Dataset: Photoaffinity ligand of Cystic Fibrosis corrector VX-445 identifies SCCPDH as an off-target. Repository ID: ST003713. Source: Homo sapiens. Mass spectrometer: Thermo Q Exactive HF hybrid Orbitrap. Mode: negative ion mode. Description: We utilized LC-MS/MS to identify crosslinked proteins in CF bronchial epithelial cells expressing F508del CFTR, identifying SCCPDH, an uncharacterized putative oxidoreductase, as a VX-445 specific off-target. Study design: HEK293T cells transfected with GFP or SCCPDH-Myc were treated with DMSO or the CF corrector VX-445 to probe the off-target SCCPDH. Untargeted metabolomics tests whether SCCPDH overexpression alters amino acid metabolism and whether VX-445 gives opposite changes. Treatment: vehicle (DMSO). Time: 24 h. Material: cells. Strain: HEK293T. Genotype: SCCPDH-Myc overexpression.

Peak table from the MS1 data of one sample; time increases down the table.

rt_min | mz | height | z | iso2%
8.62 | 259.022 | 5.6e4 | - | -
8.62 | 197.895 | 4.0e4 | - | -
8.62 | 133.013 | 1.8e5 | - | -
8.62 | 90.010 | 6.2e4 | - | -
8.62 | 446.820 | 2.5e4 | - | -
8.63 | 96.971 | 9.1e4 | - | -
8.63 | 96.972 | 4.0e4 | - | -
8.65 | 216.928 | 1.0e5 | - | -
8.65 | 198.917 | 3.5e4 | - | -
8.66 | 630.819 | 4.4e4 | - | -
8.66 | 542.994 | 4.0e4 | - | -
8.66 | 445.017 | 1.7e5 | - | -
8.66 | 532.841 | 5.3e4 | - | -
8.67 | 116.928 | 1.2e5 | - | -
8.68 | 112.985 | 1.9e5 | - | -
8.69 | 133.013 | 2.0e5 | - | -
8.69 | 128.035 | 7.9e4 | - | -
8.71 | 133.013 | 2.2e5 | - | -
8.71 | 314.048 | 2.4e4 | 1 | -
8.72 | 434.864 | 4.1e4 | - | -
8.72 | 112.985 | 1.9e5 | - | -
8.72 | 411.021 | 1.4e5 | 1 | -
8.73 | 152.002 | 3.0e4 | - | -
8.76 | 275.089 | 4.3e4 | - | -
8.77 | 336.888 | 3.7e4 | - | -
8.77 | 128.035 | 7.1e4 | - | -
8.78 | 211.001 | 3.7e4 | - | -
8.78 | 326.989 | 6.7e4 | - | -
8.80 | 229.012 | 2.1e5 | - | -
8.80 | 219.062 | 5.5e4 | - | -
8.80 | 133.014 | 2.2e5 | - | -
8.83 | 112.985 | 2.1e5 | - | -
8.84 | 116.928 | 1.7e5 | - | -
8.85 | 100.933 | 7.3e4 | - | -
8.87 | 112.985 | 2.2e5 | 1 | -
8.87 | 246.073 | 6.0e4 | 1 | -
8.89 | 164.956 | 5.3e4 | - | -
8.90 | 426.013 | 3.5e4 | - | -
8.90 | 91.030 | 2.7e4 | - | -
8.91 | 321.130 | 9.5e4 | 1 | -
8.91 | 419.108 | 3.3e4 | - | -
8.91 | 253.050 | 2.8e4 | - | -
8.93 | 91.030 | 2.5e4 | - | -
8.94 | 273.038 | 5.7e4 | - | -
8.96 | 174.040 | 6.8e4 | - | -
8.98 | 398.026 | 8.0e4 | 1 | -
9.03 | 133.013 | 1.8e5 | - | -
9.04 | 405.092 | 1.9e5 | 1 | 3
9.08 | 112.985 | 2.0e5 | - | -
9.08 | 176.935 | 8.4e4 | - | -
9.09 | 274.021 | 2.8e4 | - | -
9.09 | 191.019 | 2.1e5 | - | -
9.11 | 93.046 | 3.5e4 | - | -
9.11 | 112.985 | 2.1e5 | - | -
9.12 | 131.082 | 1.7e5 | 1 | -
9.12 | 467.035 | 3.1e4 | - | -
9.12 | 271.082 | 2.9e4 | - | -
9.12 | 252.039 | 6.1e4 | - | -
9.13 | 191.019 | 2.3e5 | - | -
9.13 | 210.028 | 3.7e4 | - | -
9.13 | 391.041 | 2.7e4 | - | -
9.14 | 174.107 | 4.3e4 | - | -
9.16 | 194.946 | 1.5e5 | - | -
9.17 | 247.057 | 1.5e5 | 1 | -
9.17 | 229.046 | 5.0e4 | - | -
9.18 | 280.104 | 3.1e4 | 1 | -
9.19 | 450.173 | 6.8e4 | 1 | -
9.19 | 231.027 | 5.2e4 | - | -
9.23 | 187.941 | 3.8e4 | - | -
9.24 | 323.048 | 2.8e4 | - | -
9.25 | 420.022 | 5.6e4 | - | -
9.26 | 338.989 | 2.9e4 | - | -
9.26 | 322.045 | 2.5e5 | - | -
9.27 | 241.012 | 1.4e5 | 1 | -
9.27 | 363.054 | 6.9e4 | - | -
9.27 | 460.028 | 6.6e4 | 1 | -
9.30 | 422.088 | 8.1e4 | - | -
9.30 | 191.019 | 2.6e5 | - | -
9.31 | 363.035 | 3.5e4 | 1 | -
9.33 | 176.935 | 9.3e4 | - | -
9.33 | 135.029 | 3.4e4 | - | -
9.34 | 195.051 | 2.4e5 | - | -
9.34 | 112.985 | 2.2e5 | - | -
9.34 | 115.003 | 3.3e4 | - | -
9.34 | 213.085 | 3.5e4 | - | -
9.35 | 116.928 | 2.2e5 | - | -
9.35 | 111.008 | 2.5e4 | - | -
9.36 | 107.025 | 5.2e4 | - | -
9.36 | 378.981 | 2.4e4 | - | -
9.37 | 116.928 | 2.1e5 | - | -
9.38 | 171.006 | 1.3e5 | - | -
9.38 | 225.099 | 4.7e4 | - | -
9.39 | 392.013 | 3.2e4 | - | -
9.39 | 294.036 | 2.9e4 | - | -
9.40 | 370.031 | 2.6e4 | - | -
9.40 | 489.990 | 2.5e4 | - | -
9.42 | 91.030 | 2.8e4 | - | -
9.43 | 131.082 | 5.1e4 | - | -
9.43 | 174.956 | 1.7e5 | - | -
9.44 | 371.015 | 4.8e4 | - | -
9.46 | 231.932 | 1.4e5 | 1 | -
9.47 | 357.000 | 8.0e4 | - | -
9.47 | 334.126 | 3.2e4 | - | -
9.47 | 220.988 | 2.4e4 | - | -
9.51 | 106.041 | 6.9e4 | - | -
9.52 | 258.039 | 2.3e5 | 1 | -
9.59 | 549.168 | 4.7e4 | - | -
9.60 | 784.153 | 3.7e4 | 1 | -
9.64 | 387.010 | 3.0e4 | - | -
9.65 | 194.946 | 1.6e5 | - | -
9.66 | 289.033 | 1.4e5 | - | -
9.66 | 134.864 | 3.0e4 | - | -
9.69 | 216.928 | 8.0e4 | - | -
9.70 | 91.030 | 2.8e4 | - | -
9.73 | 228.028 | 3.5e4 | - | -
9.75 | 343.091 | 5.2e4 | - | -
9.78 | 342.088 | 2.1e5 | - | -
9.79 | 134.046 | 1.2e5 | 1 | -
9.79 | 91.030 | 2.7e4 | - | -
9.84 | 116.928 | 1.5e5 | - | -
9.86 | 382.551 | 2.8e4 | - | -
9.88 | 275.125 | 2.1e5 | 1 | -
9.88 | 373.102 | 3.9e4 | - | -
9.90 | 191.019 | 2.2e5 | - | -
9.91 | 191.019 | 2.4e5 | - | -
9.91 | 112.985 | 1.9e5 | - | -
9.92 | 261.109 | 8.0e4 | 1 | -
9.93 | 449.153 | 4.8e4 | - | -
9.93 | 354.061 | 1.0e5 | 1 | 6
9.94 | 112.937 | 7.1e4 | - | -
9.95 | 858.058 | 3.3e4 | - | -
9.96 | 174.956 | 2.1e5 | - | -
9.97 | 760.081 | 2.2e5 | 1 | -
9.97 | 475.091 | 3.4e4 | 1 | -
9.97 | 730.091 | 4.7e4 | - | -
9.97 | 711.092 | 4.2e4 | 2 | -
9.98 | 112.936 | 1.8e5 | - | -
9.98 | 782.063 | 3.6e4 | - | -
9.98 | 993.659 | 2.4e4 | 2 | -
9.98 | 73.569 | 7.1e4 | - | -
9.98 | 662.605 | 3.8e4 | - | -
10.00 | 290.968 | 2.7e4 | - | -
10.01 | 112.985 | 1.9e5 | - | -
10.01 | 134.046 | 8.5e4 | - | -
10.02 | 195.051 | 1.5e5 | - | -
10.02 | 133.014 | 1.3e5 | - | -
10.02 | 884.172 | 6.1e4 | 1 | 10
10.02 | 149.936 | 2.4e4 | - | -
10.03 | 111.008 | 3.1e4 | - | -
10.03 | 174.955 | 2.3e5 | - | -
10.03 | 112.985 | 1.9e5 | - | -
10.03 | 319.043 | 6.9e4 | - | -
10.04 | 243.042 | 7.7e4 | - | -
10.04 | 443.128 | 3.1e4 | - | -
10.05 | 134.027 | 2.9e4 | - | -
10.05 | 481.090 | 3.5e4 | - | -
10.07 | 356.999 | 6.6e4 | - | -
10.07 | 341.019 | 4.3e4 | - | -
10.08 | 174.955 | 2.3e5 | - | -
10.09 | 195.051 | 1.2e5 | - | -
10.09 | 399.046 | 3.1e4 | - | -
10.14 | 91.030 | 3.1e4 | - | -
10.15 | 112.985 | 2.1e5 | - | -
10.18 | 174.956 | 2.3e5 | - | -
10.18 | 314.906 | 3.7e4 | - | -
10.18 | 116.928 | 1.5e5 | - | -
10.20 | 174.955 | 2.3e5 | - | -
10.20 | 533.106 | 4.3e4 | - | -
10.22 | 174.956 | 2.3e5 | - | -
10.22 | 134.047 | 7.4e4 | - | -
10.22 | 134.864 | 2.4e4 | - | -
10.23 | 338.067 | 2.7e4 | - | -
10.24 | 132.867 | 4.7e4 | - | -
10.24 | 216.928 | 5.2e4 | - | -
10.25 | 445.054 | 3.4e4 | - | -
10.28 | 558.065 | 1.0e5 | 1 | 4
10.32 | 210.950 | 4.7e4 | - | -
10.32 | 116.928 | 1.6e5 | - | -
10.34 | 132.980 | 6.0e4 | - | -
10.34 | 116.928 | 1.6e5 | - | -
10.34 | 392.906 | 2.5e4 | 1 | 42
10.34 | 174.955 | 2.5e5 | - | -
10.35 | 289.949 | 6.7e4 | 1 | 24
10.35 | 262.930 | 4.4e4 | 1 | 63
10.35 | 235.926 | 6.5e4 | - | -
10.35 | 500.920 | 4.1e4 | - | -
10.36 | 288.937 | 4.0e4 | 1 | 17
10.36 | 304.909 | 3.4e4 | - | -
10.37 | 174.955 | 2.4e5 | - | -
10.37 | 116.928 | 1.8e5 | - | -
10.37 | 112.985 | 1.6e5 | - | -
10.37 | 164.944 | 9.7e4 | - | -
10.37 | 99.926 | 3.3e4 | - | -
10.38 | 210.950 | 1.1e5 | - | -
10.38 | 102.988 | 6.1e4 | - | -
10.38 | 116.928 | 2.2e5 | - | -
10.38 | 386.939 | 1.8e5 | - | -
10.38 | 100.933 | 1.3e5 | - | -
10.38 | 388.937 | 7.2e4 | 1 | -
10.38 | 161.979 | 4.8e4 | - | -
10.38 | 144.923 | 3.8e4 | - | -
10.38 | 175.968 | 3.2e4 | - | -
10.38 | 276.954 | 3.1e4 | - | -
10.39 | 278.925 | 5.1e4 | - | -
10.39 | 115.920 | 4.1e4 | - | -
10.39 | 212.938 | 2.8e4 | - | -
10.39 | 106.040 | 5.7e4 | - | -
10.39 | 370.508 | 4.9e4 | - | -
10.39 | 226.966 | 3.7e4 | - | -
10.40 | 387.940 | 7.2e4 | 1 | 32
10.40 | 275.957 | 4.7e4 | - | -
10.40 | 148.949 | 4.6e4 | - | -
10.40 | 404.496 | 3.4e4 | 2 | -
10.40 | 120.954 | 3.0e4 | - | -
10.40 | 336.521 | 1.2e5 | 2 | -
10.40 | 136.939 | 1.1e5 | 1 | 14
10.40 | 173.926 | 6.5e4 | - | -
10.40 | 98.964 | 5.8e4 | - | -
10.40 | 129.936 | 4.1e4 | - | -
10.40 | 726.012 | 3.7e4 | 1 | -
10.41 | 78.959 | 2.0e5 | - | -
10.41 | 115.989 | 1.1e5 | - | -
10.41 | 617.060 | 8.2e4 | 1 | -
10.41 | 788.032 | 4.9e4 | 1 | 36
10.41 | 371.009 | 2.6e4 | - | -
10.41 | 396.990 | 2.5e4 | - | -
10.41 | 394.893 | 2.5e4 | - | -
10.41 | 70.999 | 2.4e4 | - | -
10.41 | 210.940 | 2.3e5 | 1 | 6
10.41 | 278.915 | 2.1e5 | 1 | 31
10.41 | 100.933 | 1.3e5 | - | -
10.41 | 116.985 | 1.1e5 | - | -
10.41 | 330.878 | 3.2e4 | - | -
10.41 | 117.928 | 3.0e4 | - | -
10.41 | 262.902 | 7.1e4 | - | -
10.41 | 97.959 | 5.5e4 | - | -
10.41 | 86.994 | 5.5e4 | - | -
10.41 | 392.896 | 4.9e4 | - | -
10.41 | 704.043 | 4.6e4 | - | -
10.41 | 262.912 | 3.4e4 | - | -
10.41 | 430.477 | 2.6e4 | 1 | -
10.41 | 397.488 | 2.5e4 | - | -
10.42 | 194.927 | 9.0e4 | - | -
10.42 | 165.935 | 8.7e4 | 1 | -
10.42 | 120.944 | 5.2e4 | - | -
10.42 | 396.489 | 4.3e4 | - | -
10.42 | 617.562 | 4.3e4 | 2 | -
10.42 | 192.939 | 3.5e4 | - | -
10.42 | 506.876 | 2.7e4 | - | -
10.42 | 100.933 | 1.2e5 | - | -
10.42 | 393.512 | 4.6e4 | - | -
10.43 | 666.045 | 3.1e4 | - | -
10.43 | 677.029 | 2.6e4 | - | -
10.43 | 174.956 | 2.3e5 | - | -
10.43 | 134.046 | 8.2e4 | - | -
10.43 | 90.010 | 5.5e4 | - | -
10.43 | 158.983 | 4.7e4 | - | -
10.43 | 194.937 | 2.5e4 | - | -
10.44 | 158.982 | 4.6e4 | - | -
10.45 | 106.040 | 1.7e5 | - | -
10.45 | 349.054 | 2.8e4 | - | -
10.45 | 274.963 | 2.6e4 | - | -
10.47 | 158.982 | 2.5e4 | - | -
10.48 | 100.933 | 7.5e4 | - | -
10.48 | 248.078 | 3.5e4 | - | -
10.49 | 114.988 | 1.7e5 | - | -
10.51 | 174.956 | 2.3e5 | - | -
10.51 | 159.980 | 2.1e5 | - | -
10.52 | 89.024 | 2.3e5 | - | -
10.53 | 91.030 | 2.7e4 | - | -
10.54 | 89.024 | 2.5e5 | - | -
10.57 | 259.023 | 2.5e5 | 1 | 2
10.58 | 89.024 | 2.5e5 | - | -
10.59 | 134.047 | 6.2e4 | - | -
10.59 | 107.025 | 4.3e4 | - | -
10.61 | 132.867 | 4.3e4 | - | -
10.66 | 78.959 | 2.4e5 | - | -
10.66 | 132.867 | 4.5e4 | - | -
10.69 | 90.010 | 5.4e4 | - | -
10.70 | 216.928 | 3.0e4 | - | -
10.70 | 91.030 | 2.7e4 | - | -
10.73 | 100.933 | 4.7e4 | - | -
10.73 | 134.047 | 6.2e4 | 1 | -
10.74 | 78.959 | 2.3e5 | - | -
10.74 | 196.894 | 4.0e4 | - | -
10.74 | 195.051 | 3.8e4 | - | -
10.75 | 587.031 | 3.3e4 | 1 | -
10.76 | 425.081 | 1.0e5 | 1 | 9
10.77 | 241.060 | 2.4e4 | - | -
10.77 | 191.019 | 2.5e5 | - | -
10.77 | 134.046 | 6.6e4 | - | -
10.77 | 231.932 | 5.7e4 | - | -
10.79 | 90.010 | 5.7e4 | - | -
10.79 | 112.985 | 2.0e5 | - | -
10.82 | 112.985 | 2.0e5 | - | -
10.82 | 132.867 | 4.6e4 | - | -
10.82 | 121.040 | 2.9e4 | - | -
10.85 | 536.070 | 2.7e4 | - | -
10.86 | 104.025 | 3.9e4 | - | -
10.86 | 176.935 | 2.9e4 | - | -
10.88 | 96.960 | 1.0e5 | - | -
10.90 | 116.928 | 1.1e5 | - | -
10.90 | 164.956 | 3.2e4 | - | -
10.90 | 353.005 | 6.7e4 | 1 | -
10.93 | 194.946 | 5.4e4 | - | -
10.94 | 588.076 | 1.2e5 | 1 | 4
10.95 | 91.030 | 2.8e4 | - | -
10.96 | 133.014 | 3.3e4 | - | -
10.96 | 709.124 | 3.1e4 | 1 | -
10.97 | 612.149 | 1.2e5 | 1 | -
10.97 | 613.140 | 4.4e4 | - | -
10.97 | 633.128 | 3.6e4 | 1 | -
10.97 | 111.008 | 3.0e4 | - | -
10.98 | 96.960 | 7.8e4 | - | -
10.98 | 134.047 | 6.2e4 | - | -
10.99 | 158.978 | 1.0e5 | - | -
11.00 | 402.995 | 9.7e4 | - | -
11.01 | 95.025 | 3.1e4 | - | -
11.01 | 111.008 | 2.6e4 | - | -
11.05 | 116.928 | 1.2e5 | - | -
11.05 | 524.940 | 3.8e4 | - | -
11.06 | 116.928 | 1.2e5 | - | -
11.06 | 146.961 | 1.0e5 | - | -
11.08 | 158.978 | 8.6e4 | - | -
11.09 | 112.985 | 1.8e5 | - | -
11.11 | 178.948 | 8.3e4 | - | -
11.11 | 134.046 | 6.0e4 | - | -
11.12 | 190.928 | 4.2e4 | - | -
11.14 | 440.838 | 4.2e4 | 1 | -
11.14 | 242.944 | 3.7e4 | - | -
11.14 | 178.948 | 9.1e4 | 1 | -
11.14 | 434.872 | 8.1e4 | 1 | -
11.14 | 118.966 | 8.0e4 | - | -
11.14 | 107.025 | 4.6e4 | - | -
11.14 | 564.831 | 3.6e4 | - | -
11.15 | 164.927 | 4.7e4 | - | -
11.15 | 100.933 | 4.5e4 | - | -
11.15 | 78.959 | 1.9e5 | - | -
11.15 | 134.047 | 5.9e4 | 1 | -
11.15 | 208.917 | 3.9e4 | - | -
11.15 | 372.902 | 3.8e4 | 1 | -
11.15 | 502.860 | 3.1e4 | - | -
11.16 | 89.024 | 2.6e5 | - | -
11.16 | 112.985 | 1.7e5 | - | -
11.16 | 310.880 | 7.2e4 | - | -
11.17 | 226.927 | 8.8e4 | - | -
11.17 | 174.951 | 2.8e4 | - | -
11.18 | 116.928 | 9.3e4 | - | -
11.18 | 134.046 | 6.2e4 | - | -
11.18 | 174.960 | 3.0e4 | - | -
11.18 | 91.030 | 2.8e4 | - | -
11.18 | 116.025 | 2.5e4 | - | -
11.21 | 104.025 | 3.7e4 | - | -
11.22 | 116.928 | 9.1e4 | - | -
11.22 | 378.868 | 2.6e4 | - | -
11.24 | 158.978 | 6.1e4 | - | -
11.24 | 116.928 | 9.5e4 | - | -
11.24 | 176.960 | 3.1e4 | - | -
11.25 | 158.978 | 6.4e4 | - | -
11.26 | 116.928 | 1.0e5 | - | -
11.28 | 134.047 | 6.1e4 | - | -
11.29 | 116.928 | 1.0e5 | - | -
11.30 | 248.910 | 3.3e4 | - | -
11.30 | 338.989 | 1.3e5 | - | -
11.31 | 118.966 | 2.9e4 | - | -
11.32 | 116.928 | 1.1e5 | - | -
11.32 | 89.024 | 2.5e5 | - | -
11.33 | 91.030 | 2.6e4 | - | -
11.34 | 78.959 | 1.9e5 | - | -
11.34 | 134.047 | 6.1e4 | - | -
11.34 | 104.025 | 4.1e4 | - | -
11.35 | 116.928 | 1.1e5 | - | -
11.36 | 158.978 | 6.4e4 | - | -
11.36 | 107.025 | 4.6e4 | 1 | -
11.39 | 604.071 | 1.6e5 | 1 | 5
11.39 | 116.928 | 1.1e5 | - | -
11.39 | 547.958 | 9.5e4 | - | -
11.39 | 742.071 | 3.1e4 | 1 | -
11.39 | 191.019 | 1.6e5 | - | -
11.39 | 112.985 | 1.9e5 | - | -
11.41 | 146.961 | 1.3e5 | - | -
11.43 | 134.047 | 6.5e4 | - | -
11.44 | 104.025 | 3.5e4 | - | -
11.45 | 107.025 | 3.8e4 | - | -
11.46 | 134.047 | 6.3e4 | - | -
11.46 | 90.010 | 5.4e4 | - | -
11.46 | 91.030 | 2.7e4 | - | -
11.46 | 132.867 | 3.7e4 | - | -
11.47 | 134.047 | 6.5e4 | - | -
11.49 | 91.030 | 2.4e4 | - | -
11.50 | 89.024 | 2.5e5 | - | -
11.50 | 116.928 | 1.0e5 | - | -
11.55 | 112.985 | 1.8e5 | - | -
11.55 | 146.961 | 1.1e5 | - | -
11.55 | 116.928 | 1.1e5 | - | -
11.57 | 369.000 | 2.5e4 | 1 | -
11.57 | 132.867 | 4.3e4 | - | -
11.59 | 112.985 | 1.8e5 | - | -
11.59 | 146.961 | 1.0e5 | - | -
11.61 | 190.928 | 4.3e4 | - | -
